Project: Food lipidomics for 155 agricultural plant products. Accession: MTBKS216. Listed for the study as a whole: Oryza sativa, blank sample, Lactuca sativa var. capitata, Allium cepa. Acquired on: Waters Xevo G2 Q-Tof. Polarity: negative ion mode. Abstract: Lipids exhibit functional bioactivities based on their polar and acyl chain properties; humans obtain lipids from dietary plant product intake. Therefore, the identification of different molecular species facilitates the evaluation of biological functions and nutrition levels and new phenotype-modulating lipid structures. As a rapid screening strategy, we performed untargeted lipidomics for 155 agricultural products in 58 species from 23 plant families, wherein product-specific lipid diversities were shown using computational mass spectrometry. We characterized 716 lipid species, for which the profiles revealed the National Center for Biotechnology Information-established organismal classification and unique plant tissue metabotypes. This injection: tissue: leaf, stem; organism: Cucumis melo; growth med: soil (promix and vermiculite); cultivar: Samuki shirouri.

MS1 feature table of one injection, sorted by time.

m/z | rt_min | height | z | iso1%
219.8483 | 11.91 | 2.6e2 | - | -
134.0362 | 11.91 | 2.5e2 | - | -
125.0335 | 11.91 | 2.0e2 | - | -
693.4555 | 11.92 | 6.7e2 | 1 | 39
243.9552 | 11.92 | 2.4e2 | - | -
322.7110 | 11.93 | 4.1e2 | - | -
697.4791 | 11.93 | 2.6e2 | - | -
121.0373 | 11.93 | 2.3e2 | - | -
671.4668 | 11.94 | 6.6e2 | - | -
106.0422 | 11.94 | 3.4e2 | - | -
142.8830 | 11.94 | 3.4e2 | - | -
344.1911 | 11.94 | 2.0e2 | - | -
299.2004 | 11.95 | 4.9e2 | - | -
670.4625 | 11.95 | 3.9e2 | - | -
696.4763 | 11.95 | 2.4e2 | - | -
727.3945 | 11.95 | 1.9e2 | - | -
136.0470 | 11.96 | 3.1e2 | - | -
221.8441 | 11.96 | 2.0e2 | - | -
195.8156 | 11.96 | 3.6e2 | - | -
195.8075 | 11.98 | 3.8e2 | - | -
243.9021 | 11.98 | 2.4e2 | - | -
123.0563 | 11.98 | 2.3e2 | - | -
197.8089 | 11.98 | 5.3e2 | - | -
257.8177 | 11.98 | 2.6e2 | - | -
148.0469 | 11.98 | 2.4e2 | - | -
231.9355 | 11.98 | 2.2e2 | - | -
732.4441 | 11.98 | 4.0e2 | 1 | 32
136.0519 | 11.98 | 2.4e2 | - | -
691.4411 | 11.99 | 3.8e2 | - | -
255.8217 | 11.99 | 2.6e2 | - | -
696.4667 | 11.99 | 2.2e2 | - | -
138.0200 | 11.99 | 2.3e2 | - | -
137.0347 | 11.99 | 2.2e2 | - | -
299.2031 | 12.00 | 5.6e2 | - | -
320.7213 | 12.00 | 2.9e2 | - | -
672.4723 | 12.00 | 2.8e2 | - | -
162.8965 | 12.00 | 2.2e2 | - | -
756.4374 | 12.01 | 4.2e2 | - | -
159.9774 | 12.01 | 2.4e2 | - | -
261.8958 | 12.01 | 2.1e2 | - | -
322.7202 | 12.01 | 3.5e2 | - | -
670.4489 | 12.02 | 5.6e2 | - | -
122.0352 | 12.02 | 2.4e2 | - | -
195.8107 | 12.02 | 4.4e2 | - | -
106.0404 | 12.02 | 3.0e2 | - | -
142.8818 | 12.03 | 4.6e2 | - | -
692.4325 | 12.03 | 2.7e2 | - | -
199.8063 | 12.03 | 3.9e2 | - | -
695.4781 | 12.03 | 3.1e2 | - | -
671.4643 | 12.04 | 7.5e2 | 1 | 41
699.4997 | 12.05 | 2.0e2 | - | -
937.5383 | 12.05 | 3.4e2 | - | -
734.4700 | 12.05 | 4.8e2 | - | -
219.8412 | 12.05 | 4.5e2 | - | -
697.4822 | 12.05 | 4.5e2 | - | -
134.0326 | 12.05 | 2.9e2 | - | -
670.4594 | 12.07 | 4.6e2 | - | -
219.8461 | 12.07 | 2.8e2 | - | -
485.2817 | 12.08 | 2.1e2 | - | -
195.8142 | 12.09 | 3.0e2 | - | -
754.4321 | 12.09 | 3.1e2 | - | -
100.9373 | 12.10 | 6.1e2 | - | -
694.4545 | 12.10 | 3.6e2 | - | -
144.8812 | 12.10 | 4.3e2 | - | -
127.0543 | 12.10 | 2.5e2 | - | -
123.0566 | 12.10 | 3.0e2 | - | -
672.4596 | 12.11 | 2.9e2 | - | -
197.8091 | 12.11 | 6.2e2 | - | -
697.4789 | 12.11 | 2.9e2 | - | -
120.0585 | 12.12 | 2.3e2 | - | -
127.0495 | 12.12 | 2.0e2 | - | -
134.0344 | 12.12 | 2.0e2 | - | -
319.2266 | 12.13 | 1.9e2 | - | -
693.4544 | 12.13 | 4.5e2 | 1 | 61
182.8399 | 12.13 | 2.4e2 | - | -
322.7134 | 12.14 | 3.6e2 | - | -
119.0240 | 12.14 | 2.1e2 | - | -
299.2065 | 12.16 | 4.7e2 | - | -
134.0359 | 12.16 | 2.2e2 | - | -
195.8137 | 12.17 | 5.8e2 | - | -
142.8829 | 12.17 | 4.1e2 | - | -
197.8013 | 12.17 | 3.1e2 | - | -
144.8846 | 12.17 | 3.0e2 | - | -
136.0522 | 12.17 | 2.7e2 | - | -
124.0516 | 12.18 | 2.7e2 | - | -
732.4470 | 12.19 | 4.0e2 | - | -
142.8866 | 12.19 | 2.2e2 | - | -
106.0435 | 12.19 | 2.2e2 | - | -
136.0503 | 12.19 | 2.7e2 | - | -
691.4312 | 12.19 | 4.6e2 | - | -
670.4449 | 12.19 | 4.5e2 | - | -
322.7187 | 12.19 | 3.2e2 | - | -
299.1996 | 12.20 | 4.8e2 | - | -
691.4409 | 12.20 | 4.3e2 | 1 | 50
150.0697 | 12.20 | 2.4e2 | - | -
951.5212 | 12.20 | 2.2e2 | - | -
146.9654 | 12.21 | 4.4e2 | - | -
136.0543 | 12.22 | 2.4e2 | - | -
695.4683 | 12.22 | 3.0e2 | - | -
243.9026 | 12.22 | 2.8e2 | - | -
146.9693 | 12.23 | 6.0e2 | - | -
937.5301 | 12.23 | 2.7e2 | - | -
199.8082 | 12.23 | 2.1e2 | - | -
199.8037 | 12.24 | 2.6e2 | - | -
485.2850 | 12.24 | 2.2e2 | - | -
693.4549 | 12.24 | 7.2e2 | - | -
123.0570 | 12.24 | 3.3e2 | - | -
938.5447 | 12.24 | 2.8e2 | - | -
322.7143 | 12.24 | 2.1e2 | - | -
142.8810 | 12.25 | 4.0e2 | - | -
134.0373 | 12.25 | 2.7e2 | - | -
219.8501 | 12.25 | 4.2e2 | - | -
127.0509 | 12.25 | 2.4e2 | - | -
221.8472 | 12.26 | 3.7e2 | - | -
106.0427 | 12.26 | 2.0e2 | - | -
144.8846 | 12.27 | 4.1e2 | - | -
672.4670 | 12.27 | 3.9e2 | - | -
180.8627 | 12.27 | 3.1e2 | - | -
695.4679 | 12.29 | 4.2e2 | - | -
670.4632 | 12.29 | 3.6e2 | - | -
300.2055 | 12.29 | 2.3e2 | - | -
322.7194 | 12.29 | 4.5e2 | - | -
197.8112 | 12.30 | 5.1e2 | - | -
201.9572 | 12.30 | 2.3e2 | - | -
937.5479 | 12.30 | 2.8e2 | - | -
120.0579 | 12.30 | 2.0e2 | - | -
299.1983 | 12.31 | 6.9e2 | - | -
672.4764 | 12.31 | 3.5e2 | - | -
148.0527 | 12.31 | 2.5e2 | - | -
695.4581 | 12.32 | 3.7e2 | - | -
485.2871 | 12.32 | 3.2e2 | - | -
136.0522 | 12.33 | 2.1e2 | - | -
693.4513 | 12.34 | 5.4e2 | - | -
756.4410 | 12.35 | 3.0e2 | - | -
300.2062 | 12.35 | 2.6e2 | - | -
318.7201 | 12.35 | 2.0e2 | - | -
694.4688 | 12.35 | 2.7e2 | - | -
670.4641 | 12.35 | 4.6e2 | - | -
187.9415 | 12.35 | 2.8e2 | - | -
695.4655 | 12.36 | 4.0e2 | - | -
937.5292 | 12.36 | 4.0e2 | - | -
320.7189 | 12.36 | 3.0e2 | - | -
159.8939 | 12.36 | 2.8e2 | - | -
123.0577 | 12.36 | 4.7e2 | - | -
144.8788 | 12.37 | 2.4e2 | - | -
692.4368 | 12.37 | 2.1e2 | - | -
732.4461 | 12.37 | 2.7e2 | - | -
219.8478 | 12.38 | 5.7e2 | - | -
225.8067 | 12.39 | 3.7e2 | - | -
255.8189 | 12.39 | 2.6e2 | - | -
181.9388 | 12.39 | 1.9e2 | - | -
134.0408 | 12.39 | 2.7e2 | - | -
146.9713 | 12.40 | 3.4e2 | - | -
691.4357 | 12.40 | 5.1e2 | - | -
195.8102 | 12.40 | 3.5e2 | - | -
142.8839 | 12.40 | 5.2e2 | - | -
136.0559 | 12.40 | 3.0e2 | - | -
148.0535 | 12.40 | 2.7e2 | - | -
146.9666 | 12.41 | 5.3e2 | - | -
696.4700 | 12.41 | 2.6e2 | - | -
124.0541 | 12.42 | 2.0e2 | - | -
197.8109 | 12.42 | 6.9e2 | - | -
199.8094 | 12.42 | 4.5e2 | - | -
134.0373 | 12.42 | 2.8e2 | - | -
732.4543 | 12.42 | 2.4e2 | - | -
754.4332 | 12.43 | 5.2e2 | - | -
120.0587 | 12.43 | 2.2e2 | - | -
670.4524 | 12.43 | 4.4e2 | - | -
106.0420 | 12.44 | 3.0e2 | - | -
938.5404 | 12.44 | 2.1e2 | - | -
134.0332 | 12.45 | 3.8e2 | - | -
127.0571 | 12.45 | 2.3e2 | - | -
324.7154 | 12.45 | 2.2e2 | - | -
693.4529 | 12.45 | 5.9e2 | - | -
697.4772 | 12.45 | 2.8e2 | - | -
221.8456 | 12.45 | 2.6e2 | - | -
125.0387 | 12.47 | 2.1e2 | - | -
937.5330 | 12.47 | 2.9e2 | - | -
485.2940 | 12.47 | 2.8e2 | - | -
127.0494 | 12.48 | 2.0e2 | - | -
107.0263 | 12.48 | 2.2e2 | - | -
691.4283 | 12.49 | 4.6e2 | 1 | 20
219.8467 | 12.49 | 4.2e2 | - | -
144.8848 | 12.49 | 3.9e2 | - | -
694.4541 | 12.50 | 3.6e2 | - | -
300.2106 | 12.51 | 2.8e2 | - | -
139.0028 | 12.51 | 2.1e2 | - | -
937.5231 | 12.51 | 2.0e2 | - | -
693.4486 | 12.51 | 4.8e2 | - | -
195.8121 | 12.52 | 6.2e2 | - | -
754.4241 | 12.52 | 3.4e2 | - | -
187.9420 | 12.52 | 3.2e2 | - | -
119.9467 | 12.52 | 2.5e2 | - | -
299.8621 | 12.53 | 2.5e2 | - | -
691.4271 | 12.54 | 6.5e2 | - | -
195.8150 | 12.54 | 5.6e2 | - | -
142.8841 | 12.55 | 4.0e2 | - | -
322.7179 | 12.55 | 3.7e2 | - | -
123.0536 | 12.55 | 2.3e2 | - | -
107.0270 | 12.55 | 2.1e2 | - | -
144.8793 | 12.55 | 3.7e2 | - | -
320.7167 | 12.56 | 5.0e2 | - | -
123.0587 | 12.57 | 2.7e2 | - | -
137.0382 | 12.57 | 2.3e2 | - | -
142.8864 | 12.58 | 2.9e2 | - | -
195.8114 | 12.59 | 3.2e2 | - | -
937.5446 | 12.59 | 2.1e2 | - | -
121.0410 | 12.59 | 2.0e2 | - | -
695.4695 | 12.60 | 7.0e2 | - | -
122.0379 | 12.60 | 2.1e2 | - | -
754.4389 | 12.60 | 2.1e2 | 1 | 49
670.4531 | 12.60 | 5.7e2 | - | -
123.0538 | 12.61 | 2.7e2 | - | -
732.4440 | 12.61 | 2.3e2 | - | -
243.8997 | 12.62 | 6.4e2 | - | -
672.4804 | 12.62 | 4.6e2 | - | -
734.4610 | 12.62 | 2.1e2 | - | -
125.0391 | 12.62 | 2.1e2 | - | -
144.8826 | 12.62 | 3.5e2 | - | -
299.2037 | 12.62 | 3.2e2 | - | -
694.4464 | 12.62 | 2.6e2 | - | -
146.9674 | 12.64 | 5.1e2 | - | -
693.4486 | 12.64 | 6.3e2 | - | -
692.4400 | 12.64 | 2.5e2 | - | -
670.4660 | 12.64 | 4.9e2 | - | -
243.9017 | 12.65 | 2.8e2 | - | -
255.8217 | 12.65 | 2.2e2 | - | -
672.4647 | 12.66 | 4.5e2 | 1 | 50
320.7158 | 12.66 | 3.9e2 | - | -
691.4293 | 12.67 | 6.2e2 | - | -
699.4873 | 12.67 | 2.2e2 | - | -
107.0240 | 12.67 | 3.7e2 | - | -
127.0516 | 12.67 | 2.6e2 | - | -
195.8109 | 12.68 | 4.3e2 | - | -
219.8534 | 12.68 | 3.0e2 | - | -
142.8850 | 12.68 | 2.4e2 | - | -
696.4712 | 12.69 | 3.4e2 | - | -
221.8471 | 12.69 | 2.3e2 | - | -
320.7218 | 12.69 | 4.0e2 | - | -
219.8503 | 12.70 | 3.9e2 | - | -
755.4390 | 12.70 | 1.9e2 | - | -
146.9665 | 12.70 | 5.1e2 | - | -
697.4768 | 12.71 | 4.6e2 | - | -
694.4413 | 12.71 | 2.5e2 | - | -
694.4606 | 12.72 | 4.1e2 | - | -
299.2026 | 12.72 | 3.4e2 | - | -
148.0515 | 12.72 | 2.2e2 | - | -
106.0448 | 12.72 | 1.9e2 | - | -
142.8862 | 12.73 | 4.9e2 | - | -
197.8066 | 12.73 | 3.2e2 | - | -
255.8250 | 12.73 | 2.6e2 | - | -
144.8826 | 12.73 | 5.6e2 | - | -
221.8459 | 12.73 | 4.8e2 | - | -
670.4562 | 12.74 | 6.2e2 | - | -
189.8578 | 12.75 | 2.6e2 | - | -
693.4518 | 12.75 | 4.9e2 | - | -
219.8448 | 12.76 | 3.8e2 | - | -
245.8902 | 12.76 | 2.3e2 | - | -
243.8985 | 12.77 | 3.4e2 | - | -
197.8103 | 12.77 | 2.0e2 | - | -
134.0362 | 12.77 | 2.5e2 | - | -
187.9465 | 12.77 | 2.1e2 | - | -
672.4668 | 12.78 | 3.8e2 | - | -
107.0249 | 12.78 | 2.4e2 | - | -
120.0590 | 12.78 | 2.0e2 | - | -
137.0096 | 12.78 | 2.0e2 | - | -
219.8499 | 12.79 | 5.5e2 | - | -
322.7161 | 12.79 | 4.5e2 | - | -
691.4358 | 12.79 | 6.2e2 | - | -
197.8072 | 12.79 | 3.2e2 | - | -
255.8209 | 12.79 | 2.8e2 | - | -
142.8823 | 12.79 | 2.6e2 | - | -
187.8640 | 12.80 | 2.6e2 | - | -
694.4536 | 12.80 | 3.3e2 | - | -
142.8877 | 12.80 | 2.3e2 | - | -
691.4223 | 12.81 | 4.0e2 | - | -
261.8935 | 12.81 | 2.6e2 | - | -
158.9719 | 12.82 | 3.6e2 | - | -
136.0528 | 12.82 | 2.5e2 | - | -
695.4684 | 12.82 | 6.2e2 | - | -
123.0590 | 12.83 | 2.7e2 | - | -
144.8845 | 12.83 | 2.3e2 | - | -
255.8266 | 12.83 | 2.1e2 | - | -
245.8955 | 12.83 | 2.5e2 | - | -
694.4659 | 12.83 | 3.0e2 | - | -
692.4418 | 12.83 | 3.0e2 | - | -
320.7149 | 12.83 | 2.7e2 | - | -
670.4583 | 12.84 | 6.2e2 | - | -
695.4602 | 12.84 | 5.8e2 | - | -
691.4410 | 12.85 | 5.0e2 | - | -
121.0429 | 12.85 | 3.0e2 | - | -
216.8801 | 12.85 | 2.2e2 | - | -
219.8494 | 12.85 | 6.4e2 | - | -
158.9758 | 12.85 | 3.7e2 | - | -
107.0269 | 12.85 | 3.0e2 | - | -
106.0416 | 12.85 | 2.4e2 | - | -
123.0570 | 12.85 | 2.3e2 | - | -
160.8388 | 12.87 | 3.9e2 | - | -
221.8443 | 12.87 | 3.6e2 | - | -
146.9658 | 12.87 | 6.7e2 | - | -
219.8449 | 12.87 | 6.2e2 | - | -
243.8989 | 12.87 | 3.4e2 | - | -
324.7119 | 12.87 | 2.0e2 | - | -
257.8227 | 12.87 | 2.0e2 | - | -
158.9783 | 12.88 | 5.6e2 | - | -
672.4733 | 12.88 | 3.2e2 | - | -
120.0573 | 12.89 | 2.5e2 | - | -
112.9992 | 12.89 | 2.2e2 | - | -
695.4692 | 12.89 | 4.1e2 | - | -
107.0257 | 12.89 | 2.7e2 | - | -
144.8798 | 12.89 | 4.0e2 | - | -
697.4866 | 12.89 | 2.8e2 | - | -
320.7207 | 12.90 | 4.7e2 | - | -
142.8823 | 12.90 | 3.2e2 | - | -
324.7164 | 12.91 | 4.1e2 | - | -
189.8601 | 12.92 | 3.2e2 | - | -
693.4555 | 12.92 | 4.5e2 | - | -
122.0357 | 12.92 | 2.3e2 | - | -
321.9006 | 12.92 | 2.3e2 | - | -
158.9734 | 12.93 | 3.2e2 | - | -
182.8401 | 12.93 | 2.5e2 | - | -
671.4606 | 12.94 | 6.1e2 | - | -
160.8419 | 12.94 | 3.1e2 | - | -
670.4495 | 12.95 | 4.9e2 | - | -
106.0401 | 12.95 | 2.1e2 | - | -
216.8789 | 12.95 | 2.1e2 | - | -
189.8613 | 12.95 | 3.0e2 | - | -
121.0425 | 12.95 | 2.0e2 | - | -
158.9782 | 12.95 | 2.7e2 | - | -
693.4439 | 12.96 | 6.5e2 | - | -
162.8433 | 12.96 | 2.7e2 | - | -
257.8182 | 12.96 | 2.3e2 | - | -
174.9576 | 12.96 | 6.8e2 | - | -
219.8428 | 12.96 | 5.2e2 | - | -
692.4438 | 12.97 | 4.0e2 | - | -
146.9690 | 12.97 | 3.9e2 | - | -
672.4722 | 12.97 | 2.9e2 | - | -
134.0354 | 12.98 | 4.2e2 | - | -
144.8783 | 12.98 | 4.2e2 | - | -
304.9134 | 12.99 | 2.6e2 | - | -
255.8256 | 12.99 | 2.3e2 | - | -
136.0511 | 13.00 | 2.0e2 | - | -
106.0429 | 13.00 | 2.6e2 | - | -
130.0437 | 13.00 | 2.1e2 | - | -
130.9704 | 13.01 | 2.5e2 | - | -
148.0520 | 13.01 | 2.1e2 | - | -
189.8630 | 13.01 | 4.0e2 | - | -
136.0539 | 13.02 | 2.0e2 | - | -
322.7151 | 13.03 | 4.2e2 | - | -
671.4761 | 13.03 | 3.6e2 | - | -
695.4655 | 13.03 | 3.1e2 | - | -
121.0396 | 13.03 | 2.0e2 | - | -
162.8366 | 13.04 | 3.6e2 | - | -
162.8397 | 13.06 | 3.0e2 | - | -
146.9713 | 13.06 | 2.7e2 | - | -
142.8841 | 13.07 | 2.6e2 | - | -
107.0286 | 13.07 | 2.1e2 | - | -
158.9756 | 13.08 | 4.0e2 | - | -
322.7146 | 13.08 | 3.6e2 | - | -
121.0439 | 13.08 | 2.7e2 | - | -
695.4783 | 13.08 | 5.5e2 | - | -
263.8929 | 13.08 | 2.1e2 | - | -
219.8462 | 13.09 | 6.6e2 | - | -
669.4502 | 13.10 | 3.6e2 | - | -
691.4456 | 13.10 | 3.0e2 | - | -
322.7192 | 13.10 | 2.4e2 | - | -
130.9658 | 13.11 | 2.3e2 | - | -
320.7187 | 13.11 | 4.8e2 | - | -
136.0522 | 13.12 | 2.3e2 | - | -
221.8436 | 13.12 | 4.3e2 | - | -
106.0421 | 13.12 | 2.6e2 | - | -
137.0105 | 13.12 | 2.1e2 | - | -
174.9594 | 13.13 | 4.0e2 | - | -
180.9260 | 13.14 | 3.1e2 | - | -
141.8697 | 13.14 | 2.4e2 | - | -
134.0396 | 13.14 | 2.4e2 | - | -
324.7183 | 13.14 | 2.2e2 | - | -
348.9899 | 13.15 | 2.2e2 | - | -
187.8641 | 13.15 | 3.7e2 | - | -
160.8449 | 13.16 | 3.9e2 | - | -
137.0090 | 13.16 | 2.4e2 | - | -
214.8813 | 13.17 | 2.8e2 | - | -
189.8595 | 13.17 | 2.3e2 | - | -
146.9637 | 13.18 | 5.6e2 | - | -
162.8424 | 13.18 | 3.4e2 | - | -
182.9238 | 13.18 | 4.4e2 | - | -
121.0376 | 13.18 | 3.6e2 | - | -
669.4490 | 13.18 | 4.1e2 | - | -
320.7146 | 13.18 | 2.8e2 | - | -
255.8231 | 13.18 | 2.3e2 | - | -
178.9775 | 13.18 | 2.2e2 | - | -
691.4328 | 13.19 | 2.5e2 | - | -
106.0399 | 13.19 | 3.1e2 | - | -
164.8403 | 13.19 | 2.4e2 | - | -
221.8420 | 13.20 | 5.4e2 | - | -
123.0552 | 13.21 | 3.0e2 | - | -
180.8399 | 13.21 | 7.4e2 | - | -
162.8390 | 13.21 | 2.6e2 | - | -
195.8122 | 13.22 | 3.4e2 | - | -
136.8629 | 13.22 | 2.2e2 | - | -
